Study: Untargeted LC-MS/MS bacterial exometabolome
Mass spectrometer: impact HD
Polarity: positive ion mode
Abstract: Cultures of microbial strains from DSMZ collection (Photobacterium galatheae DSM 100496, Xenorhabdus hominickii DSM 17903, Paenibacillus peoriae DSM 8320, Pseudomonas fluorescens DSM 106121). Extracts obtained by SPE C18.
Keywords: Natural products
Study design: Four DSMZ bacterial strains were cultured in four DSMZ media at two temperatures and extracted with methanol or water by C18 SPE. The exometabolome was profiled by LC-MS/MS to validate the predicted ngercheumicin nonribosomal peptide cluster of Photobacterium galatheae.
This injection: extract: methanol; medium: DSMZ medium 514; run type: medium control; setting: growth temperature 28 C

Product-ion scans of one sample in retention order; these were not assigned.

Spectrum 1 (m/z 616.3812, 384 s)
184.860 / 0.07
186.969 / 0.01
228.962 / 0.03
254.967 / 0.01
266.877 / 0.01
268.980 / 0.01
284.831 / 0.01
300.792 / 0.01
300.992 / 0.01
308.867 / 0.03
331.947 / 0.01
346.769 / 0.02
393.963 / 0.02
413.974 / 0.02
475.987 / 0.02
477.976 / 0.02
535.322 / 0.16
536.321 / 0.04
537.328 / 0.01
540.005 / 0.03
560.317 / 0.07
561.321 / 0.01
562.336 / 0.01
616.382 / 1.00

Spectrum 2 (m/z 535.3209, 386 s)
64.924 / 0.02
104.948 / 0.02
128.915 / 0.02
169.056 / 0.02
184.859 / 0.11
226.854 / 0.02
228.956 / 0.03
242.823 / 0.02
282.264 / 0.07
299.289 / 0.03
307.095 / 0.02
346.779 / 0.02
479.255 / 0.09
480.257 / 0.05
497.274 / 0.03
533.411 / 0.02
535.321 / 1.00

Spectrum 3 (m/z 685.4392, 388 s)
162.018 / 0.03
184.859 / 0.12
228.960 / 0.05
244.928 / 0.03
280.254 / 0.03
284.789 / 0.03
346.778 / 0.08
519.260 / 0.16
520.261 / 0.05
547.466 / 0.13
548.484 / 0.06
549.484 / 0.09
627.455 / 0.03
685.438 / 1.00

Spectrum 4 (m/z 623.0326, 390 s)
184.859 / 0.08
289.925 / 0.09
331.936 / 0.07
351.944 / 0.05
393.964 / 0.14
413.970 / 0.18
415.965 / 0.17
455.985 / 0.17
457.976 / 0.07
475.985 / 0.17
477.983 / 0.25
478.979 / 0.05
540.001 / 0.86
541.010 / 0.08
558.013 / 0.25
559.014 / 0.04
623.031 / 1.00

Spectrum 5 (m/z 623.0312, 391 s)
184.860 / 0.07
269.915 / 0.04
287.927 / 0.05
289.926 / 0.04
331.939 / 0.07
351.949 / 0.04
355.054 / 0.04
393.962 / 0.08
413.966 / 0.10
415.965 / 0.09
455.981 / 0.15
475.987 / 0.17
477.982 / 0.35
478.986 / 0.04
540.004 / 0.80
540.999 / 0.05
558.015 / 0.22
559.021 / 0.04
623.032 / 1.00

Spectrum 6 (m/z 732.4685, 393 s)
97.055 / 0.01
121.060 / 0.01
163.976 / 0.01
184.861 / 0.01
325.262 / 0.01
589.518 / 0.16
590.523 / 0.05
591.535 / 0.05
592.539 / 0.03
602.328 / 0.01
674.394 / 0.01
676.407 / 0.03
677.405 / 0.01
730.454 / 0.26
732.469 / 1.00

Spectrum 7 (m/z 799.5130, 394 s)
90.994 / 0.02
151.040 / 0.02
169.057 / 0.01
194.973 / 0.02
219.099 / 0.02
279.138 / 0.09
280.143 / 0.01
329.232 / 0.01
360.207 / 0.02
407.231 / 0.34
408.234 / 0.10
409.238 / 0.02
488.293 / 0.26
489.297 / 0.07
490.298 / 0.01
563.497 / 0.01
633.144 / 0.01
634.156 / 0.02
635.153 / 0.01
651.421 / 0.01
663.410 / 0.10
664.409 / 0.05
732.465 / 0.04
734.474 / 0.02
736.466 / 0.01
740.426 / 0.02
797.510 / 0.02
799.514 / 1.00

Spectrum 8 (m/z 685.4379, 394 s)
123.002 / 0.03
162.875 / 0.02
184.859 / 0.04
185.862 / 0.01
267.085 / 0.01
284.801 / 0.01
293.117 / 0.01
317.162 / 0.01
337.110 / 0.01
346.776 / 0.03
496.266 / 0.01
519.254 / 0.15
520.263 / 0.04
547.457 / 0.02
549.481 / 0.04
683.284 / 0.02
685.438 / 1.00

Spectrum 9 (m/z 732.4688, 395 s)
589.517 / 0.04
590.518 / 0.01
591.531 / 0.01
674.386 / 0.02
676.407 / 0.05
677.406 / 0.01
730.454 / 0.24
732.469 / 1.00

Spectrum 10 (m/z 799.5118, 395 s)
151.040 / 0.03
176.037 / 0.02
194.974 / 0.03
279.138 / 0.09
329.223 / 0.01
360.206 / 0.02
407.230 / 0.34
408.234 / 0.09
409.218 / 0.01
409.241 / 0.02
488.292 / 0.35
489.291 / 0.09
563.507 / 0.02
578.349 / 0.02
603.558 / 0.01
663.411 / 0.15
664.409 / 0.07
730.469 / 0.02
731.454 / 0.02
732.464 / 0.11
733.468 / 0.08
734.462 / 0.01
739.438 / 0.02
740.445 / 0.02
796.502 / 0.02
797.498 / 0.02
797.559 / 0.01
799.514 / 1.00

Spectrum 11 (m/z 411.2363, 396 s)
104.951 / 0.11
163.041 / 0.08
184.861 / 0.20
186.966 / 0.12
237.087 / 0.08
329.228 / 1.00
330.229 / 0.30
351.166 / 0.09
409.175 / 0.05

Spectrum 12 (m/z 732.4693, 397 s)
589.519 / 0.05
590.525 / 0.02
674.390 / 0.02
676.406 / 0.04
677.411 / 0.02
730.453 / 0.48
732.469 / 1.00

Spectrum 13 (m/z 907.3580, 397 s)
120.046 / 0.01
515.190 / 0.01
744.467 / 0.01
762.521 / 0.01
765.468 / 0.01
768.297 / 0.01
808.331 / 0.01
809.332 / 0.01
886.374 / 0.02
887.381 / 0.02
907.358 / 1.00

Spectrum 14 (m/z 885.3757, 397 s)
119.045 / 0.60
120.048 / 0.04
313.179 / 0.04
314.182 / 0.03
377.044 / 0.06
455.090 / 0.07
495.123 / 0.11
519.264 / 0.04
571.158 / 0.05
572.169 / 0.05
611.192 / 0.05
649.207 / 0.21
650.213 / 0.08
651.218 / 0.05
689.250 / 0.29
690.249 / 0.12
729.280 / 0.08
732.470 / 0.11
744.462 / 0.04
748.491 / 0.30
749.490 / 0.05
767.294 / 0.42
768.297 / 0.20
769.302 / 0.08
807.325 / 0.36
808.331 / 0.20
809.333 / 0.03
885.377 / 1.00

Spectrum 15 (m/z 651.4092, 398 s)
184.859 / 0.04
279.140 / 0.04
337.096 / 0.03
346.773 / 0.05
593.334 / 0.05
595.343 / 0.06
649.394 / 0.55
651.410 / 1.00

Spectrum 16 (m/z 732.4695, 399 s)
589.520 / 0.09
590.520 / 0.04
591.535 / 0.04
592.537 / 0.01
602.327 / 0.01
663.412 / 0.01
674.384 / 0.03
675.396 / 0.02
676.403 / 0.04
677.410 / 0.03
730.454 / 0.40
732.470 / 1.00

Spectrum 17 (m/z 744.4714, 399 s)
95.039 / 0.01
120.927 / 0.01
163.976 / 0.02
184.857 / 0.01
194.975 / 0.04
284.801 / 0.01
362.136 / 0.01
399.197 / 0.01
427.214 / 0.01
519.251 / 0.01
577.516 / 0.01
578.525 / 0.02
600.510 / 0.01
603.537 / 0.03
604.535 / 0.01
607.337 / 0.01
614.320 / 0.01
663.352 / 0.01
663.410 / 0.09
664.414 / 0.05
665.427 / 0.01
688.404 / 0.04
689.408 / 0.02
690.419 / 0.02
691.410 / 0.01
698.491 / 0.01
741.519 / 0.01
744.470 / 1.00

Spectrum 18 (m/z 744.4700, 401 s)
120.924 / 0.01
163.976 / 0.01
194.976 / 0.02
549.486 / 0.01
578.519 / 0.01
600.509 / 0.01
603.532 / 0.01
663.408 / 0.11
664.411 / 0.05
665.424 / 0.01
688.404 / 0.05
689.412 / 0.02
690.418 / 0.02
691.428 / 0.01
741.529 / 0.01
744.470 / 1.00

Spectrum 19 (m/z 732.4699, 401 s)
93.028 / 0.03
165.129 / 0.03
181.054 / 0.03
184.859 / 0.04
265.229 / 0.04
413.265 / 0.05
563.505 / 0.04
589.520 / 0.71
590.523 / 0.24
591.531 / 0.19
592.531 / 0.05
651.417 / 0.06
663.413 / 0.38
664.410 / 0.11
665.414 / 0.04
674.395 / 0.04
676.413 / 0.03
729.010 / 0.04
729.510 / 0.05
730.453 / 1.00
732.470 / 0.99

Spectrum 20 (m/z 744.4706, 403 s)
163.975 / 0.03
194.974 / 0.05
600.506 / 0.02
603.538 / 0.03
663.410 / 0.56
664.412 / 0.20
665.413 / 0.03
688.410 / 0.04
689.405 / 0.03
698.482 / 0.02
741.529 / 0.02
744.470 / 1.00

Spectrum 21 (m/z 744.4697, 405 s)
120.924 / 0.03
163.977 / 0.08
184.858 / 0.03
194.976 / 0.09
578.517 / 0.03
600.502 / 0.04
603.534 / 0.05
663.410 / 0.78
664.411 / 0.26
665.415 / 0.06
688.409 / 0.04
698.483 / 0.03
741.531 / 0.04
744.469 / 1.00

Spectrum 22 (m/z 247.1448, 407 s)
80.898 / 0.05
104.949 / 0.07
107.018 / 0.08
124.047 / 1.00
125.050 / 0.08
148.052 / 0.17
162.875 / 0.07
184.860 / 0.18
185.861 / 0.06

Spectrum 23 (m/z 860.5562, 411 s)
184.862 / 0.01
267.888 / 0.01
285.898 / 0.02
577.526 / 0.01
777.487 / 0.02
804.488 / 0.02
805.500 / 0.01
858.542 / 0.29
860.558 / 1.00

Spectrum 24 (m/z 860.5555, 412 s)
779.497 / 0.01
804.495 / 0.02
858.543 / 0.25
860.557 / 1.00

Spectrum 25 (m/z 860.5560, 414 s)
804.494 / 0.02
858.540 / 0.31
860.555 / 1.00

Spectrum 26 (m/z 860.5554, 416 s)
777.480 / 0.03
779.495 / 0.04
780.498 / 0.02
802.474 / 0.02
804.489 / 0.02
858.540 / 0.46
860.555 / 1.00

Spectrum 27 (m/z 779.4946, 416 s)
721.416 / 0.03
722.411 / 0.02
723.430 / 0.05
776.512 / 0.03
777.480 / 0.62
779.495 / 1.00

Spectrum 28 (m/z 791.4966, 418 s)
661.361 / 0.01
734.475 / 0.02
735.433 / 0.04
736.430 / 0.01
791.496 / 1.00

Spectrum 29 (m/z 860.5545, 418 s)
446.702 / 0.02
734.473 / 0.02
760.502 / 0.02
777.485 / 0.06
778.478 / 0.03
779.499 / 0.09
780.504 / 0.05
791.496 / 0.09
792.501 / 0.05
802.489 / 0.02
804.492 / 0.02
805.488 / 0.02
858.191 / 0.03
858.540 / 0.45
860.556 / 1.00

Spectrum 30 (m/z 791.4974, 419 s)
734.477 / 0.01
735.433 / 0.04
736.434 / 0.02
791.496 / 1.00

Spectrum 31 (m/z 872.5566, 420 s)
734.477 / 0.07
735.474 / 0.03
791.496 / 0.27
792.502 / 0.12
793.505 / 0.02
816.493 / 0.02
817.492 / 0.01
818.501 / 0.01
872.556 / 1.00

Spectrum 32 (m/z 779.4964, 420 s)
175.006 / 0.01
198.945 / 0.01
337.091 / 0.02
338.095 / 0.01
519.261 / 0.02
721.413 / 0.01
722.432 / 0.01
723.438 / 0.04
776.519 / 0.03
777.478 / 0.39
779.495 / 1.00

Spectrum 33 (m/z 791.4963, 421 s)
735.433 / 0.04
736.434 / 0.02
791.496 / 1.00

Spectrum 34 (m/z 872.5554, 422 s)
734.473 / 0.11
735.484 / 0.03
791.498 / 0.96
792.500 / 0.49
793.505 / 0.12
872.555 / 1.00

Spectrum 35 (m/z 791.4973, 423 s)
735.432 / 0.04
736.439 / 0.01
791.497 / 1.00

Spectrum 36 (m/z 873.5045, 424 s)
734.475 / 0.15
735.481 / 0.05
791.496 / 1.00
792.500 / 0.42
793.501 / 0.17

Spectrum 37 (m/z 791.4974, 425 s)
661.355 / 0.01
735.433 / 0.04
736.434 / 0.01
791.497 / 1.00

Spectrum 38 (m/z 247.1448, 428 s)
80.897 / 0.04
82.896 / 0.04
107.017 / 0.04
124.047 / 1.00
125.050 / 0.11
148.051 / 0.22
162.870 / 0.04
165.080 / 0.05
166.973 / 0.06
184.860 / 0.10

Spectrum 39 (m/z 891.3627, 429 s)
163.973 / 0.01
415.137 / 0.04
416.139 / 0.01
712.493 / 0.01
748.495 / 0.01
761.493 / 0.01
888.584 / 0.01
889.617 / 0.01
891.363 / 1.00

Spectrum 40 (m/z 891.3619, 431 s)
104.949 / 0.01
163.976 / 0.02
184.867 / 0.01
242.823 / 0.01
263.061 / 0.01
266.873 / 0.01
415.133 / 0.05
416.141 / 0.02
499.189 / 0.01
576.907 / 0.01
712.502 / 0.01
734.479 / 0.01
736.481 / 0.01
748.494 / 0.01
870.381 / 0.01
887.573 / 0.01
888.576 / 0.02
889.692 / 0.01
891.362 / 1.00

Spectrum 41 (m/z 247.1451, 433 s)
82.897 / 0.03
84.014 / 0.04
104.949 / 0.08
107.017 / 0.07
124.047 / 1.00
125.051 / 0.06
148.051 / 0.23
149.054 / 0.04
165.082 / 0.04
166.974 / 0.06
184.856 / 0.10
185.860 / 0.05
206.113 / 0.03

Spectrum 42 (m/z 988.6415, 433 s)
224.858 / 0.02
329.137 / 0.02
734.447 / 0.02
739.580 / 0.02
907.566 / 0.01
986.626 / 0.44
988.643 / 1.00

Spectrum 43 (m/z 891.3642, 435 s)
104.952 / 0.03
142.910 / 0.04
163.044 / 0.03
163.976 / 0.08
184.859 / 0.05
242.826 / 0.04
329.142 / 0.04
415.136 / 0.04
550.487 / 0.04
571.475 / 0.04
587.534 / 0.04
691.438 / 0.05
712.493 / 0.06
734.468 / 0.05
748.489 / 0.05
750.499 / 0.03
806.538 / 0.03
888.576 / 0.03
891.363 / 1.00

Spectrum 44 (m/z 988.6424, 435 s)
184.862 / 0.03
327.128 / 0.02
760.521 / 0.05
763.537 / 0.02
907.575 / 0.03
908.601 / 0.04
919.578 / 0.02
986.631 / 0.36
988.645 / 1.00

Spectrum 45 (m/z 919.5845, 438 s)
163.973 / 0.01
186.966 / 0.01
518.241 / 0.01
519.259 / 0.01
734.471 / 0.02
735.465 / 0.01
736.478 / 0.01
863.519 / 0.01
864.511 / 0.01
919.584 / 1.00

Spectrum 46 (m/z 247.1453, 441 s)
65.981 / 0.04
80.899 / 0.11
104.951 / 0.07
107.019 / 0.04
124.048 / 1.00
125.051 / 0.05
148.052 / 0.22
165.084 / 0.11
166.975 / 0.04
184.856 / 0.08

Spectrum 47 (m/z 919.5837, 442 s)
863.518 / 0.02
864.527 / 0.01
919.583 / 1.00

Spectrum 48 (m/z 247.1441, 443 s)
80.898 / 0.09
82.897 / 0.04
104.947 / 0.12
107.017 / 0.04
124.047 / 1.00
125.051 / 0.08
148.051 / 0.16
165.080 / 0.13
184.857 / 0.12

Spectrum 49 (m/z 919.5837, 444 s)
734.475 / 0.01
863.520 / 0.02
864.523 / 0.01
919.582 / 1.00

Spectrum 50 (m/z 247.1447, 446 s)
80.900 / 0.13
82.895 / 0.10
104.949 / 0.14
124.047 / 1.00
125.047 / 0.05
148.051 / 0.32
184.859 / 0.20
206.115 / 0.05

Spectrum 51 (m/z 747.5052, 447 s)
88.064 / 0.02
106.921 / 0.02
163.975 / 0.01
183.029 / 0.02
186.964 / 0.03
194.980 / 0.02
237.087 / 0.02
265.084 / 0.02
268.978 / 0.01
284.795 / 0.01
346.776 / 0.01
385.173 / 0.02
587.543 / 0.04
589.525 / 0.01
603.555 / 0.02
604.534 / 0.01
659.519 / 0.01
685.449 / 0.03
686.431 / 0.02
687.465 / 0.01
691.448 / 0.02
744.567 / 0.03
744.651 / 0.01
745.428 / 0.01
745.491 / 0.18
745.594 / 0.02
747.508 / 1.00
